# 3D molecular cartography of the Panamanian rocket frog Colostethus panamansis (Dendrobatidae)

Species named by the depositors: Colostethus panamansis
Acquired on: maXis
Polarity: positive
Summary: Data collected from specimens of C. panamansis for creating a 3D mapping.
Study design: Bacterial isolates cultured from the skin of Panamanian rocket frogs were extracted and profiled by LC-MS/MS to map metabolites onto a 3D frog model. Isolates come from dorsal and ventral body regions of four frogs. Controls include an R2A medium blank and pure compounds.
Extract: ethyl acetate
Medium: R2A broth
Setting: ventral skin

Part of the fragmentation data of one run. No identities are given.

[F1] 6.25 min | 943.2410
strong (>30%): 325.169 261.080 163.088 145.075
medium (5-30%): 487.247 423.163 326.169 289.138 225.053 99.001

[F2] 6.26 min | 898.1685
strong (>30%): 540.170 476.078 378.088 332.010 325.164 313.998 261.081
medium (5-30%): 423.158 326.167 225.054

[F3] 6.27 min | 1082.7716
strong (>30%): 423.163 325.166 261.077
medium (5-30%): 898.221 801.247 800.241 521.153 487.248 476.080 163.089

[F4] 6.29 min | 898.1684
strong (>30%): 702.250 540.168 476.075 423.159 378.090 325.165 313.999 261.079 163.088
medium (5-30%): 332.012

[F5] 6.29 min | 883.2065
strong (>30%): 461.115
medium (5-30%): 786.270 785.282 559.102 479.133 463.112 363.126 348.158 317.037 163.086

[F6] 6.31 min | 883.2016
strong (>30%): 559.100 461.117
medium (5-30%): 785.271 479.126 462.115 411.992 363.134 347.152 261.078 163.086

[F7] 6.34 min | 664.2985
strong (>30%): 259.133 243.136 241.124
medium (5-30%): 622.121 378.084 276.034 231.135 225.125 213.124 132.087

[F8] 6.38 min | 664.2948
strong (>30%): 259.132 244.142 243.137 241.124 225.126
medium (5-30%): 461.108 332.017 231.136 132.084 102.071

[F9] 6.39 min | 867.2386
strong (>30%): 347.152
medium (5-30%): 785.276 461.111 445.145 348.154 344.142 261.082
weak (<5%): 506.223 163.086 145.073

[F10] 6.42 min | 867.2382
strong (>30%): 347.153
medium (5-30%): 785.273 461.115 445.147 348.156 261.082
weak (<5%): 506.232 344.139 325.171 163.088

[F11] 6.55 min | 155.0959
strong (>30%): 127.107
medium (5-30%): 153.088 139.079 138.075 110.074 100.114 99.107 98.072 97.114 97.095

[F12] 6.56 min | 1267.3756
strong (>30%): 487.244 423.159 325.166 261.080
medium (5-30%): 747.319 649.329 521.152 488.250 326.171 163.088

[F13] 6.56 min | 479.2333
strong (>30%): 461.114 155.106
medium (5-30%): 317.043 299.028 238.997 233.007 215.001 196.988 172.983 154.966

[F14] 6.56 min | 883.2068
strong (>30%): 461.112
medium (5-30%): 785.268 560.113 559.103 479.124 462.122 347.152
weak (<5%): 401.087 363.124 99.000

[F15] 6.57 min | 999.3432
strong (>30%): 325.167 261.081
medium (5-30%): 487.250 423.159 326.167 289.143 225.054 163.086 145.073 127.060

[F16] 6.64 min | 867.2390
strong (>30%): 347.152
medium (5-30%): 445.148 349.157 348.159
weak (<5%): 461.131 446.141 325.172 261.072

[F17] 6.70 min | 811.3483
strong (>30%): 325.165 163.088 145.074
medium (5-30%): 622.118 596.260 353.151 347.151 332.033 164.083 127.058

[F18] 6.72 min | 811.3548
strong (>30%): 325.166 163.086 145.074
medium (5-30%): 623.144 622.129 347.140 326.176 289.158 182.103 127.060

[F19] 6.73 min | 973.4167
strong (>30%): 325.166 163.086 145.072
medium (5-30%): 487.247 347.143 326.172 289.138 164.091 146.075 127.055

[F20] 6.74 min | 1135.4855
strong (>30%): 325.166 163.086 145.072
medium (5-30%): 487.245 445.146 326.171 164.091 127.059
weak (<5%): 289.137 271.121

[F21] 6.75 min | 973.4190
strong (>30%): 325.166 163.088 145.072
medium (5-30%): 347.150 326.168 289.137 261.071 253.109 164.089 128.060

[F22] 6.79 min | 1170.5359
strong (>30%): 325.167 163.086
medium (5-30%): 489.253 487.253 326.170 289.136 157.089 145.071 127.059
weak (<5%): 327.176

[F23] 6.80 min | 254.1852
strong (>30%): 195.144
medium (5-30%): 196.146 167.144 125.091
weak (<5%): 194.165 166.153 155.108

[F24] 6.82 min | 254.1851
strong (>30%): 195.145
medium (5-30%): 196.147 194.159 167.144 125.089
weak (<5%): 98.077

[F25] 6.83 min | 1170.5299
strong (>30%): 325.165
medium (5-30%): 487.245 326.167 289.142 163.084 145.075
weak (<5%): 650.350 649.337 488.252 327.173

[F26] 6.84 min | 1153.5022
strong (>30%): 325.168 163.088
medium (5-30%): 488.254 487.250 451.221 327.176 326.171 289.151 145.075 97.045

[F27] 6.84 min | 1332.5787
strong (>30%): 487.244 325.168
medium (5-30%): 973.478 811.404 650.323 649.338 326.171 295.200 163.086 145.072

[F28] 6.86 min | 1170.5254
strong (>30%): 325.167
medium (5-30%): 488.234 487.242 347.148 326.168 289.140 163.088 145.073
weak (<5%): 649.328 181.101

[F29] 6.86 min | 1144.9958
strong (>30%): 325.164
medium (5-30%): 812.429 812.386 811.408 730.870 649.323 487.244 347.151 326.160 163.087

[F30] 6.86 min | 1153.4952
strong (>30%): 325.166 163.086
medium (5-30%): 649.328 488.253 487.239 327.169 326.172 145.072
weak (<5%): 453.134 289.151
